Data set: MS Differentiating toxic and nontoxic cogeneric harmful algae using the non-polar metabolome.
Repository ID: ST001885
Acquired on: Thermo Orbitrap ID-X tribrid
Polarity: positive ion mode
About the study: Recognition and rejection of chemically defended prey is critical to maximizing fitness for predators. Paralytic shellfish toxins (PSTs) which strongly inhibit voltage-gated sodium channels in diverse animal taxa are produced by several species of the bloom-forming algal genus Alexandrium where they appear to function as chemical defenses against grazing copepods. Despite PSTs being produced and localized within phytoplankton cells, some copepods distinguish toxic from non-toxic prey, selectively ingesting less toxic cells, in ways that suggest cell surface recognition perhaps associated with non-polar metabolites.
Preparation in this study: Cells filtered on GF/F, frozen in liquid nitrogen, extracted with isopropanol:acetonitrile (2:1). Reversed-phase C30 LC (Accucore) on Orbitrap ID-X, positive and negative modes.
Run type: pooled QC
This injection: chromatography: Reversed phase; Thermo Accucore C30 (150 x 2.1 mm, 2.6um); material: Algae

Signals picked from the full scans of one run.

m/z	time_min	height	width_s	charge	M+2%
540.499	5.86	6.7e5	5	1	-
523.472	5.87	1.3e6	4	1	-
785.233	5.87	1.2e6	4	1	30
786.253	5.87	1.1e6	4	1	27
545.454	5.87	6.1e5	5	1	-
984.606	5.87	8.4e5	5	1	23
575.503	5.87	7.5e5	5	1	-
615.496	5.88	3.2e6	5	1	8
1208.003	5.88	1.2e6	4	1	41
638.572	5.88	5.7e5	5	1	-
507.525	5.88	5.6e5	6	1	-
436.342	5.93	1.4e6	45	-	-
636.556	5.93	1.3e6	5	1	9
1085.308	5.94	6.3e5	4	1	-
1083.287	5.95	8.7e5	5	1	74
413.266	5.97	7.0e5	23	-	-
888.693	5.98	1.4e6	5	1	14
762.603	5.98	8.6e5	5	1	19
972.786	5.99	1.6e6	4	1	22
958.771	5.99	2.4e6	5	1	24
916.724	5.99	1.4e6	5	1	19
893.648	5.99	6.6e5	5	1	17
660.556	6.00	1.0e6	6	1	11
351.253	6.03	5.6e5	11	1	-
1056.276	6.05	2.1e6	9	1	80
629.550	6.05	1.2e6	5	1	9
1084.839	6.05	1.1e6	4	1	21
1084.307	6.05	6.4e5	9	-	-
982.771	6.06	7.8e5	6	1	20
1022.802	6.07	3.4e6	6	1	25
966.739	6.07	2.9e6	6	1	23
943.663	6.07	1.5e6	6	1	18
614.514	6.08	7.0e5	6	1	-
642.546	6.08	6.4e5	5	1	-
938.708	6.09	3.2e6	6	1	18
1280.075	6.13	9.6e5	4	1	45
610.541	6.13	7.7e5	7	1	8
892.666	6.13	7.0e5	13	1	-
590.548	6.14	6.7e5	4	1	-
832.607	6.17	1.1e6	6	1	10
820.607	6.17	6.4e5	4	1	-
1068.700	6.18	4.7e6	6	1	26
652.672	6.18	2.8e6	6	1	9
970.580	6.18	1.6e6	5	1	-
610.625	6.18	1.2e6	4	1	10
918.682	6.18	1.2e6	12	1	-
1404.914	6.18	9.5e5	4	1	32
907.522	6.18	8.4e5	5	1	24
946.713	6.18	8.2e5	14	1	-
565.567	6.19	4.5e6	4	1	9
966.572	6.19	3.0e6	6	-	-
666.687	6.19	2.7e6	6	1	11
989.561	6.20	1.3e6	4	1	21
636.556	6.20	1.2e6	4	1	14
980.755	6.21	1.0e6	5	1	-
957.679	6.21	6.0e5	6	1	21
952.724	6.22	7.7e5	6	1	24
830.687	6.23	9.0e5	4	1	17
1046.744	6.23	8.1e5	19	-	-
760.609	6.23	6.7e5	4	1	58
910.713	6.23	1.7e6	6	1	19
1322.395	6.25	1.9e6	4	1	108
1321.375	6.25	1.1e6	4	1	92
1066.722	6.27	7.0e5	5	1	32
1060.818	6.28	1.0e6	4	1	24
990.739	6.29	9.4e5	5	1	-
1074.833	6.29	8.2e5	4	1	20
925.488	6.31	1.9e6	4	1	40
959.493	6.32	1.6e6	4	1	44
712.588	6.32	1.3e6	5	1	13
880.703	6.32	1.1e6	5	1	21
810.625	6.32	1.1e6	4	1	13
894.718	6.32	7.4e5	5	1	20
965.480	6.32	6.9e5	5	1	39
1030.603	6.32	6.5e5	4	1	39
838.656	6.32	6.0e5	5	1	-
908.755	6.33	2.9e6	4	1	17
984.786	6.33	2.3e6	5	1	21
922.771	6.33	2.1e6	4	1	17
914.708	6.33	1.8e6	4	1	23
866.708	6.33	1.6e6	4	1	16
998.802	6.33	1.4e6	5	1	27
942.739	6.33	1.2e6	4	1	19
948.729	6.33	5.8e5	11	-	-
691.527	6.34	2.8e6	5	1	11
838.677	6.34	2.0e6	4	1	16
644.561	6.34	1.7e6	5	1	12
714.603	6.34	1.4e6	5	1	11
843.632	6.34	5.8e5	4	1	-
900.729	6.34	1.3e6	4	1	17
940.723	6.34	7.9e5	3	1	-
660.556	6.35	9.0e5	6	1	11
1008.786	6.36	1.6e6	4	1	-
938.708	6.36	1.2e6	6	1	-
1022.802	6.36	1.1e6	4	1	-
966.739	6.36	8.7e5	5	1	-
1048.818	6.37	7.5e5	4	1	28
480.514	6.37	7.4e5	6	1	-
964.724	6.38	1.1e6	5	1	-
992.755	6.38	6.2e5	4	1	20
1034.802	6.39	1.3e6	5	1	24
747.625	6.39	9.7e5	6	1	-
906.661	6.40	3.6e6	3	1	18
883.585	6.40	1.6e6	3	1	23
672.593	6.40	9.5e5	4	1	-
1166.787	6.40	9.1e5	4	1	39
866.630	6.40	9.0e5	4	1	21
948.708	6.40	7.5e5	3	1	28
1022.744	6.40	6.6e5	14	-	-
962.723	6.40	6.5e5	3	1	-
842.687	6.40	5.6e5	4	1	-
1054.684	6.41	2.5e6	4	1	26
1068.700	6.41	2.0e6	4	1	26
966.572	6.41	1.5e6	4	-	-
970.580	6.41	7.9e5	4	1	-
911.745	6.41	6.9e5	4	1	26
989.561	6.41	5.7e5	4	1	-
1070.823	6.42	1.0e6	5	1	30
1092.738	6.43	2.6e6	3	1	-
800.604	6.43	8.3e5	3	-	-
1157.306	6.43	7.2e5	3	1	52
762.709	6.44	9.2e5	3	1	-
857.648	6.44	6.2e5	4	1	-
880.724	6.44	5.5e5	4	1	-
859.252	6.45	3.3e6	3	1	42
860.272	6.45	2.0e6	3	1	55
697.586	6.45	1.4e6	4	1	-
854.630	6.45	1.1e6	5	1	18
720.662	6.45	9.7e5	3	1	-
852.692	6.45	9.6e5	4	1	-
1380.913	6.45	7.0e5	4	-	-
1158.326	6.45	6.8e5	8	1	-
788.724	6.45	6.1e5	4	1	-
873.267	6.45	6.0e5	3	1	43
1160.003	6.46	3.9e6	3	1	30
675.604	6.46	2.7e6	4	1	14
872.698	6.46	1.4e6	4	1	20
920.698	6.46	1.2e6	19	1	-
723.601	6.46	1.1e6	4	1	14
878.708	6.46	1.1e6	4	1	44
960.786	6.46	9.3e5	3	1	-
883.664	6.46	7.0e5	4	1	-
746.677	6.46	6.8e5	4	1	-
586.541	6.46	4.1e6	3	1	7
701.619	6.46	3.0e6	4	1	12
551.503	6.46	1.3e6	3	1	-
1094.751	6.46	8.8e5	6	1	27
1155.047	6.46	8.2e5	3	1	41
974.802	6.46	6.4e5	4	1	-
890.708	6.47	1.8e6	3	1	14
371.316	6.47	1.5e6	7	-	-
392.288	6.47	1.1e6	7	1	-
904.703	6.47	9.2e5	9	-	-
1066.755	6.47	7.1e5	4	1	-
577.519	6.48	3.5e6	4	1	7
1181.063	6.48	2.0e6	3	1	38
313.274	6.48	1.0e6	4	1	-
878.687	6.48	9.2e5	8	-	-
339.289	6.48	8.0e5	4	-	-
596.645	6.49	4.0e6	5	1	10
610.661	6.49	2.8e6	5	1	10
922.714	6.49	2.7e6	10	1	-
1207.079	6.49	2.5e6	3	1	41
940.723	6.49	2.0e6	4	1	-
902.687	6.49	1.3e6	14	1	-
916.724	6.49	1.0e6	4	-	-
896.698	6.49	9.1e5	6	1	-
1010.802	6.49	9.1e5	5	1	-
1104.063	6.49	7.9e5	3	1	-
766.635	6.49	7.7e5	4	1	-
640.588	6.49	7.5e5	3	1	-
685.499	6.49	7.0e5	4	1	-
743.559	6.50	2.2e6	4	1	15
1024.818	6.50	8.8e5	4	1	18
525.488	6.50	8.0e5	5	1	-
639.575	6.51	1.6e6	2	1	-
542.514	6.51	7.8e5	4	1	-
638.572	6.52	4.3e6	4	1	12
643.527	6.52	1.4e6	3	1	-
535.556	6.52	1.4e6	3	1	-
1238.050	6.52	1.2e6	3	1	43
648.593	6.53	1.3e6	3	1	-
864.693	6.53	8.9e5	8	1	27
904.703	6.53	8.1e5	3	-	-
856.703	6.53	8.0e5	4	1	-
622.661	6.53	7.7e5	4	1	-
736.609	6.53	7.2e5	6	1	-
769.574	6.53	6.9e5	4	1	-
950.744	6.53	6.8e5	12	1	22
603.535	6.53	6.7e5	3	1	-
974.744	6.53	6.5e5	7	-	-
903.564	6.53	6.2e5	4	1	-
688.609	6.53	6.0e5	4	-	-
662.572	6.54	2.6e6	4	1	8
895.621	6.54	1.9e6	4	1	29
918.698	6.54	1.4e6	3	1	-
790.656	6.54	6.0e5	6	1	54
1254.866	6.56	1.7e6	4	1	24
1395.394	6.56	1.7e6	3	1	101
1396.415	6.56	1.7e6	3	1	-
